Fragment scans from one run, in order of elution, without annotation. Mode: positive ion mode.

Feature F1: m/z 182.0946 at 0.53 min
+++ (30-100%): 136.075	165.053 | ++ (10-30%): 119.048	123.043	147.043 | + (0-10%): 137.078	166.056

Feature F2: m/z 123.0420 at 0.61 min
+++ (30-100%): 123.042 | ++ (10-30%): 95.051	105.043 | + (0-10%): 96.053	105.067

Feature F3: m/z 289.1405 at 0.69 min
+++ (30-100%): 289.141 | ++ (10-30%): 187.092	271.126 | + (0-10%): 124.135	132.064	133.104	193.095	209.085	217.096	229.159	245.148	271.105	272.141	273.136

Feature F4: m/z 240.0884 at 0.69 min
+++ (30-100%): 140.032	240.087 | ++ (10-30%): 97.012	123.069	150.048	166.083	187.048 | + (0-10%): 112.039	122.021	131.034	185.116	193.098	207.047	223.058

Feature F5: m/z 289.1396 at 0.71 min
+++ (30-100%): 289.137 | ++ (10-30%): 133.071	217.098	273.139 | + (0-10%): 84.078	118.084	131.058	140.063	161.103	178.086	192.984	206.029	222.066	229.121

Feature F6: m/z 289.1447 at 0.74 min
+++ (30-100%): 147.057	163.086	171.068	194.107	201.130	211.104	227.113	235.105	236.090	239.108	253.091	269.114	270.095	271.126

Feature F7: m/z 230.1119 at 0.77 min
+++ (30-100%): 230.112 | + (0-10%): 97.064	99.057	132.069	152.053	156.063	157.014	171.064	183.002	183.101	187.032	193.051	213.102	219.977

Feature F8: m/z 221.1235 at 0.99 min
+++ (30-100%): 122.057 | ++ (10-30%): 123.060	140.067 | + (0-10%): 107.087	121.100	144.016	162.055	163.088	164.057	177.111	177.136	178.130	205.028	205.196

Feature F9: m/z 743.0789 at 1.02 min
+++ (30-100%): 644.011 | ++ (10-30%): 122.057	346.098	419.468	645.016	655.904 | + (0-10%): 200.948	289.049	291.091	330.951	331.075	337.043	526.940	547.142

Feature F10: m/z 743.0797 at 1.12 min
+++ (30-100%): 644.009 | ++ (10-30%): 122.059	382.002	645.021 | + (0-10%): 188.052	365.443	431.468	478.545	512.054	532.149	553.378	644.982	652.550	672.563

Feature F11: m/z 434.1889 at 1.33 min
+++ (30-100%): 434.190 | ++ (10-30%): 159.057	171.143	200.144	290.177	352.825	363.122	392.196	424.110 | + (0-10%): 229.118	233.965	252.091	266.100	269.174

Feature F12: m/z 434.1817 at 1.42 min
+++ (30-100%): 129.102	129.142	170.095	193.054	195.162	216.106	237.050	261.089	385.997	389.161	392.169	414.121	418.201	421.800

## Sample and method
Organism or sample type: Homo sapiens
Acquired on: maXis impact HD
Material: stool (fecal swab)
Extract: 90% ethanol-water
Method: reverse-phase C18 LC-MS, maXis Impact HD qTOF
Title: American Gut Phase 1 - Metabolomics
Accession: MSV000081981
